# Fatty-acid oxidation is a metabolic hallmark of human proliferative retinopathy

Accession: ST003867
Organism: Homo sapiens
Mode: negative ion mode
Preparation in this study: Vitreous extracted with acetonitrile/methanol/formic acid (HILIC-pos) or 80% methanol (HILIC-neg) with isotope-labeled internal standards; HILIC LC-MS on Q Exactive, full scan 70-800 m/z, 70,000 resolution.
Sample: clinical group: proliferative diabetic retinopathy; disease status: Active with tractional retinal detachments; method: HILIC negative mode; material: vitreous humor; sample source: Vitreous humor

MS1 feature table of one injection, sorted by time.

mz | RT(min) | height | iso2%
117.019 | 7.43 | 9.4e5 | -
169.014 | 7.44 | 2.4e5 | -
103.004 | 7.45 | 1.2e6 | -
175.061 | 7.46 | 1.3e6 | -
103.040 | 7.46 | 4.5e5 | -
73.029 | 7.47 | 9.1e5 | -
108.996 | 7.49 | 9.2e5 | -
76.970 | 7.49 | 1.6e6 | -
73.029 | 7.50 | 1.9e6 | -
71.014 | 7.50 | 4.1e5 | -
108.996 | 7.54 | 7.7e5 | -
89.024 | 7.54 | 1.8e6 | -
133.014 | 7.54 | 5.8e5 | -
230.013 | 7.54 | 2.1e5 | -
119.035 | 7.54 | 1.7e5 | -
105.019 | 7.57 | 7.2e5 | -
191.056 | 7.57 | 3.7e5 | -
115.004 | 7.57 | 1.5e6 | -
172.950 | 7.57 | 2.1e5 | -
108.996 | 7.57 | 9.4e5 | -
138.971 | 7.57 | 6.3e5 | -
205.072 | 7.57 | 2.1e5 | -
89.024 | 7.58 | 1.8e6 | -
129.019 | 7.58 | 5.4e5 | -
133.014 | 7.58 | 5.3e5 | -
486.315 | 7.58 | 1.9e5 | -
175.954 | 7.58 | 1.6e5 | -
136.991 | 7.59 | 2.8e5 | -
105.019 | 7.59 | 7.4e5 | -
87.045 | 7.59 | 7.4e5 | -
129.019 | 7.59 | 7.2e5 | -
85.029 | 7.60 | 3.1e5 | -
117.019 | 7.60 | 6.9e5 | -
146.046 | 7.60 | 2.1e5 | -
171.007 | 7.61 | 2.2e5 | -
351.057 | 7.63 | 2.8e5 | -
373.039 | 7.63 | 4.6e5 | -
169.014 | 7.64 | 4.4e5 | -
175.051 | 7.64 | 1.7e5 | -
76.970 | 7.65 | 1.8e6 | -
175.035 | 7.65 | 1.7e5 | -
309.102 | 7.66 | 8.7e5 | -
172.951 | 7.67 | 2.6e5 | -
157.051 | 7.68 | 2.2e5 | -
76.970 | 7.69 | 1.7e6 | -
330.998 | 7.69 | 2.3e5 | -
105.019 | 7.70 | 8.1e5 | -
96.960 | 7.70 | 6.8e5 | -
425.292 | 7.70 | 3.8e5 | -
313.042 | 7.70 | 2.0e5 | -
234.922 | 7.71 | 4.3e5 | -
212.086 | 7.71 | 3.0e5 | -
172.966 | 7.71 | 2.6e5 | -
233.924 | 7.72 | 6.7e5 | -
253.021 | 7.72 | 1.6e6 | -
174.962 | 7.72 | 5.3e5 | -
310.902 | 7.72 | 4.9e5 | -
291.029 | 7.72 | 1.8e5 | -
214.969 | 7.72 | 1.6e5 | -
292.946 | 7.73 | 6.2e5 | -
292.892 | 7.74 | 5.6e5 | -
105.019 | 7.75 | 7.2e5 | -
89.024 | 7.75 | 1.8e6 | -
232.979 | 7.75 | 1.3e6 | -
155.947 | 7.75 | 5.9e5 | -
133.014 | 7.75 | 4.5e5 | -
200.953 | 7.76 | 2.4e5 | -
145.014 | 7.77 | 5.5e5 | -
210.932 | 7.77 | 2.0e5 | -
87.009 | 7.77 | 4.2e5 | -
200.945 | 7.77 | 2.1e5 | -
97.959 | 7.78 | 7.3e5 | -
101.024 | 7.78 | 7.3e5 | -
116.929 | 7.78 | 6.4e5 | -
133.014 | 7.78 | 5.2e5 | -
247.041 | 7.78 | 4.7e5 | -
143.035 | 7.78 | 4.1e5 | -
127.077 | 7.78 | 3.8e5 | -
149.009 | 7.78 | 2.9e5 | -
249.038 | 7.78 | 1.6e5 | -
390.982 | 7.78 | 1.5e5 | -
118.999 | 7.78 | 1.6e6 | -
147.030 | 7.78 | 7.5e5 | -
100.988 | 7.78 | 4.3e5 | -
191.020 | 7.78 | 3.9e5 | -
391.028 | 7.78 | 3.3e5 | -
146.046 | 7.78 | 2.5e5 | -
230.997 | 7.78 | 2.3e5 | -
79.957 | 7.78 | 1.7e5 | -
406.045 | 7.79 | 8.9e5 | -
270.925 | 7.79 | 4.1e5 | -
138.971 | 7.79 | 1.8e5 | -
272.992 | 7.79 | 2.1e5 | -
152.986 | 7.79 | 1.6e5 | -
312.008 | 7.79 | 1.6e5 | -
216.909 | 7.80 | 1.1e6 | -
253.914 | 7.80 | 9.7e5 | 10
313.004 | 7.80 | 6.7e5 | -
156.927 | 7.80 | 4.5e5 | -
330.892 | 7.80 | 3.3e5 | -
254.911 | 7.80 | 9.8e5 | -
97.959 | 7.80 | 9.6e5 | -
305.037 | 7.80 | 6.1e5 | -
196.923 | 7.80 | 3.3e5 | -
368.999 | 7.80 | 2.5e5 | -
309.032 | 7.80 | 1.8e5 | -
122.025 | 7.81 | 1.7e6 | -
288.950 | 7.81 | 6.8e5 | 4
79.957 | 7.81 | 2.4e5 | -
287.953 | 7.81 | 2.1e5 | -
220.940 | 7.81 | 7.1e5 | -
178.963 | 7.81 | 4.9e5 | -
118.942 | 7.81 | 4.2e5 | -
148.955 | 7.81 | 3.8e5 | -
379.035 | 7.81 | 2.7e5 | -
187.061 | 7.81 | 1.7e5 | -
270.939 | 7.82 | 2.2e5 | -
262.953 | 7.82 | 3.3e5 | -
212.065 | 7.82 | 3.1e5 | -
127.077 | 7.82 | 2.1e5 | -
115.004 | 7.83 | 8.9e5 | -
340.931 | 7.83 | 3.7e5 | -
147.030 | 7.83 | 4.6e5 | -
76.970 | 7.84 | 2.0e6 | -
105.019 | 7.84 | 6.4e5 | -
208.935 | 7.84 | 3.3e5 | -
89.024 | 7.85 | 1.8e6 | -
108.996 | 7.85 | 1.1e6 | -
95.980 | 7.85 | 4.8e5 | -
117.019 | 7.85 | 3.9e5 | -
119.017 | 7.85 | 3.9e5 | -
142.999 | 7.85 | 1.6e5 | -
173.009 | 7.86 | 1.7e6 | -
195.051 | 7.86 | 4.2e5 | -
168.963 | 7.86 | 2.6e5 | -
172.950 | 7.86 | 2.6e5 | -
76.970 | 7.86 | 2.0e6 | -
105.019 | 7.86 | 7.4e5 | -
108.996 | 7.87 | 1.1e6 | -
209.066 | 7.87 | 2.2e5 | -
89.024 | 7.88 | 1.8e6 | -
494.302 | 7.89 | 2.5e5 | -
105.019 | 7.89 | 7.6e5 | -
96.976 | 7.89 | 4.3e5 | -
142.020 | 7.92 | 5.1e5 | -
401.016 | 7.92 | 2.9e5 | -
390.255 | 7.92 | 2.3e5 | -
172.952 | 7.92 | 2.3e5 | -
449.292 | 7.92 | 1.8e5 | -
89.024 | 7.93 | 1.9e6 | -
76.970 | 7.93 | 1.8e6 | -
176.043 | 7.93 | 1.2e6 | 7
108.996 | 7.93 | 9.3e5 | -
117.019 | 7.93 | 5.4e5 | -
493.318 | 7.93 | 2.9e5 | -
172.951 | 7.93 | 2.5e5 | -
208.069 | 7.93 | 2.8e5 | -
230.997 | 7.93 | 5.9e5 | -
189.004 | 7.94 | 2.4e5 | -
434.300 | 7.94 | 2.2e5 | -
416.270 | 7.94 | 1.7e5 | -
175.051 | 7.96 | 1.7e5 | -
76.970 | 8.00 | 1.9e6 | -
172.950 | 8.01 | 2.7e5 | -
514.302 | 8.01 | 2.3e5 | -
188.971 | 8.01 | 1.8e5 | -
155.947 | 8.01 | 6.6e5 | -
175.035 | 8.01 | 1.6e5 | -
365.223 | 8.02 | 1.7e5 | -
108.996 | 8.03 | 1.0e6 | -
172.952 | 8.03 | 2.6e5 | -
89.024 | 8.04 | 1.7e6 | -
105.019 | 8.05 | 8.1e5 | -
172.951 | 8.07 | 3.1e5 | -
175.036 | 8.07 | 1.9e5 | -
76.970 | 8.08 | 2.0e6 | -
173.009 | 8.08 | 1.5e6 | -
108.996 | 8.08 | 9.9e5 | -
285.047 | 8.08 | 9.6e5 | -
105.019 | 8.08 | 7.3e5 | -
155.947 | 8.08 | 6.6e5 | -
115.004 | 8.08 | 5.3e5 | -
208.073 | 8.08 | 4.2e5 | -
71.014 | 8.08 | 2.0e5 | -
220.065 | 8.09 | 1.7e5 | -
105.019 | 8.09 | 7.2e5 | -
211.065 | 8.09 | 3.5e5 | -
187.973 | 8.09 | 2.6e5 | -
537.343 | 8.09 | 1.8e5 | -
253.075 | 8.09 | 1.8e5 | -
467.302 | 8.09 | 1.6e5 | -
175.051 | 8.11 | 1.6e5 | -
216.981 | 8.13 | 1.4e6 | 5
105.019 | 8.13 | 7.6e5 | -
121.030 | 8.13 | 5.9e5 | -
254.961 | 8.13 | 3.6e5 | -
225.080 | 8.13 | 1.5e5 | -
108.996 | 8.14 | 9.2e5 | -
76.970 | 8.15 | 1.8e6 | -
246.940 | 8.15 | 2.9e5 | -
177.040 | 8.17 | 9.1e5 | -
115.004 | 8.17 | 5.7e5 | -
89.024 | 8.17 | 1.7e6 | -
173.009 | 8.17 | 1.4e6 | -
166.023 | 8.21 | 4.3e5 | -
108.996 | 8.21 | 8.4e5 | -
122.033 | 8.21 | 1.8e5 | -
76.970 | 8.23 | 1.6e6 | -
172.950 | 8.23 | 2.9e5 | -
105.019 | 8.24 | 7.4e5 | -
76.970 | 8.24 | 1.8e6 | -
175.051 | 8.24 | 1.6e5 | -
108.996 | 8.24 | 8.4e5 | -
172.952 | 8.26 | 3.1e5 | -
172.951 | 8.26 | 2.7e5 | -
135.045 | 8.27 | 2.2e5 | -
179.035 | 8.28 | 5.6e5 | -
108.996 | 8.29 | 8.5e5 | -
89.024 | 8.30 | 1.6e6 | -
112.937 | 8.31 | 5.5e5 | -
212.086 | 8.32 | 2.8e5 | -
254.982 | 8.32 | 1.5e6 | 4
89.024 | 8.34 | 1.8e6 | -
253.021 | 8.34 | 1.7e6 | -
112.937 | 8.34 | 8.7e5 | -
155.947 | 8.34 | 7.0e5 | -
172.951 | 8.34 | 3.1e5 | -
95.980 | 8.34 | 4.9e5 | -
136.991 | 8.35 | 3.4e5 | -
172.951 | 8.35 | 2.7e5 | -
76.970 | 8.35 | 1.6e6 | -
212.067 | 8.35 | 2.8e5 | -
108.996 | 8.36 | 8.1e5 | -
224.971 | 8.36 | 3.9e5 | -
142.020 | 8.38 | 4.0e5 | -
89.024 | 8.38 | 1.6e6 | -
76.970 | 8.39 | 1.8e6 | -
172.950 | 8.39 | 3.5e5 | -
196.994 | 8.41 | 4.0e5 | -
119.017 | 8.42 | 3.9e5 | -
89.024 | 8.42 | 1.7e6 | -
471.159 | 8.42 | 1.5e6 | -
175.035 | 8.42 | 1.6e5 | -
472.163 | 8.43 | 3.8e5 | -
105.019 | 8.44 | 7.6e5 | -
108.996 | 8.46 | 7.4e5 | -
76.970 | 8.48 | 1.8e6 | -
173.009 | 8.48 | 1.2e6 | -
313.042 | 8.48 | 2.2e5 | -
271.085 | 8.48 | 8.9e5 | -
78.959 | 8.48 | 8.8e5 | -
177.040 | 8.48 | 7.4e5 | -
108.996 | 8.49 | 8.3e5 | -
115.004 | 8.49 | 4.7e5 | -
89.024 | 8.49 | 1.7e6 | -
194.053 | 8.49 | 2.3e5 | -
172.950 | 8.50 | 3.2e5 | -
127.001 | 8.50 | 1.9e5 | -
116.929 | 8.51 | 5.7e5 | -
119.017 | 8.54 | 3.4e5 | -
212.065 | 8.54 | 3.2e5 | -
108.996 | 8.54 | 8.3e5 | -
367.028 | 8.54 | 5.3e5 | 10
89.024 | 8.55 | 1.6e6 | -
105.019 | 8.55 | 6.2e5 | -
145.014 | 8.55 | 3.3e5 | -
133.014 | 8.55 | 2.7e5 | -
88.988 | 8.56 | 1.1e6 | -
330.902 | 8.56 | 4.3e5 | 14
216.928 | 8.56 | 3.6e5 | -
135.030 | 8.56 | 2.8e5 | -
294.881 | 8.56 | 2.2e5 | -
89.024 | 8.57 | 1.6e6 | -
173.009 | 8.57 | 1.5e6 | -
291.031 | 8.57 | 4.7e5 | -
112.937 | 8.57 | 3.3e5 | -
147.030 | 8.57 | 2.4e5 | -
206.031 | 8.57 | 1.9e5 | -
253.924 | 8.57 | 1.8e5 | -
165.041 | 8.57 | 9.4e5 | -
178.973 | 8.57 | 6.7e5 | -
116.929 | 8.57 | 6.1e5 | -
71.014 | 8.57 | 1.7e5 | -
76.970 | 8.58 | 2.0e6 | -
103.004 | 8.58 | 2.3e5 | -
424.049 | 8.58 | 2.3e5 | -
234.914 | 8.58 | 1.9e6 | -
286.912 | 8.58 | 2.9e5 | -
235.913 | 8.58 | 2.1e5 | -
198.918 | 8.58 | 1.6e5 | -
274.060 | 8.58 | 1.6e5 | -
252.924 | 8.59 | 1.8e6 | -
194.947 | 8.59 | 1.1e6 | -
312.891 | 8.59 | 9.5e5 | -
176.936 | 8.59 | 8.9e5 | -
208.935 | 8.59 | 7.3e5 | -
209.030 | 8.59 | 7.2e5 | -
175.947 | 8.59 | 4.7e5 | -
339.033 | 8.59 | 3.6e5 | -
372.858 | 8.59 | 1.9e5 | -
118.999 | 8.59 | 1.9e5 | -
87.009 | 8.59 | 1.6e5 | -
89.024 | 8.59 | 1.7e6 | -
176.944 | 8.59 | 3.4e5 | -
210.932 | 8.59 | 3.2e5 | -
191.020 | 8.59 | 2.2e5 | -
390.869 | 8.60 | 2.5e5 | -
313.891 | 8.60 | 1.6e5 | -
356.063 | 8.60 | 1.3e6 | -
193.036 | 8.60 | 3.2e5 | -
454.093 | 8.60 | 3.1e5 | -
88.988 | 8.61 | 1.3e6 | -
247.041 | 8.61 | 4.2e5 | -
142.020 | 8.61 | 2.8e5 | -
176.951 | 8.61 | 2.0e5 | -
112.937 | 8.62 | 2.5e5 | -
207.956 | 8.63 | 1.6e5 | -
89.024 | 8.63 | 1.6e6 | -
208.025 | 8.63 | 1.8e5 | -
142.020 | 8.65 | 3.0e5 | -
105.019 | 8.65 | 6.6e5 | -
116.929 | 8.66 | 7.0e5 | -
129.019 | 8.66 | 1.7e5 | -
95.980 | 8.66 | 5.2e5 | -
89.024 | 8.67 | 1.7e6 | -
142.020 | 8.69 | 3.0e5 | -
96.977 | 8.69 | 2.4e5 | -
296.027 | 8.70 | 1.7e5 | -
173.009 | 8.72 | 1.6e6 | -
105.019 | 8.72 | 7.5e5 | -
115.004 | 8.72 | 4.8e5 | -
172.950 | 8.72 | 3.5e5 | -
133.014 | 8.72 | 2.1e5 | -
325.019 | 8.72 | 1.9e5 | -
172.951 | 8.76 | 3.5e5 | -
212.066 | 8.76 | 2.9e5 | -
352.038 | 8.76 | 1.7e5 | -
119.017 | 8.76 | 3.8e5 | -
108.996 | 8.77 | 8.1e5 | -
172.952 | 8.77 | 2.7e5 | -
76.970 | 8.78 | 2.0e6 | -
89.024 | 8.79 | 1.6e6 | -
96.976 | 8.79 | 2.7e5 | -
142.020 | 8.81 | 3.1e5 | -
172.950 | 8.83 | 3.2e5 | -
142.020 | 8.83 | 2.9e5 | -
117.019 | 8.84 | 3.6e5 | -
105.019 | 8.85 | 6.2e5 | -
172.951 | 8.85 | 3.3e5 | -
96.977 | 8.85 | 3.3e5 | -
142.020 | 8.87 | 3.0e5 | -
89.024 | 8.87 | 1.5e6 | -
105.019 | 8.91 | 6.8e5 | -
173.009 | 8.91 | 1.2e6 | -
95.980 | 8.91 | 5.4e5 | -
115.004 | 8.91 | 4.5e5 | -
172.950 | 8.93 | 3.5e5 | -
273.883 | 8.94 | 1.8e5 | -
272.883 | 8.96 | 7.7e5 | -
192.911 | 8.96 | 2.4e5 | -
78.959 | 8.96 | 2.0e6 | -
233.978 | 8.96 | 2.3e5 | -
172.950 | 8.97 | 3.7e5 | -
142.020 | 8.97 | 2.6e5 | -
285.073 | 8.97 | 2.4e5 | -
117.929 | 8.98 | 3.1e5 | -
172.968 | 8.98 | 1.7e5 | -
195.906 | 8.98 | 7.0e5 | -
303.084 | 8.98 | 4.2e5 | -
114.934 | 8.98 | 1.6e5 | -
196.903 | 8.99 | 2.1e5 | -
78.959 | 9.01 | 1.7e6 | -
117.019 | 9.01 | 3.8e5 | -
142.020 | 9.01 | 2.8e5 | -
418.105 | 9.02 | 5.2e5 | -
105.019 | 9.04 | 7.0e5 | -
212.066 | 9.07 | 2.7e5 | -
89.024 | 9.07 | 1.6e6 | -
172.964 | 9.07 | 4.2e5 | -
119.017 | 9.07 | 3.7e5 | -
172.951 | 9.07 | 3.1e5 | -
142.020 | 9.07 | 3.0e5 | -
307.072 | 9.08 | 4.9e5 | -
307.573 | 9.10 | 1.8e5 | -
108.996 | 9.10 | 7.1e5 | -
108.996 | 9.12 | 6.7e5 | -
95.980 | 9.12 | 5.3e5 | -
119.017 | 9.12 | 3.1e5 | -
313.042 | 9.12 | 1.9e5 | -
89.024 | 9.13 | 1.4e6 | -
172.950 | 9.14 | 3.7e5 | -
76.970 | 9.15 | 2.0e6 | -
89.024 | 9.15 | 1.5e6 | -
105.019 | 9.15 | 5.9e5 | -
214.969 | 9.17 | 1.9e5 | -
142.020 | 9.19 | 2.8e5 | -
89.024 | 9.20 | 1.5e6 | -
173.009 | 9.20 | 9.8e5 | -
105.019 | 9.20 | 6.0e5 | -
330.998 | 9.21 | 4.1e5 | -
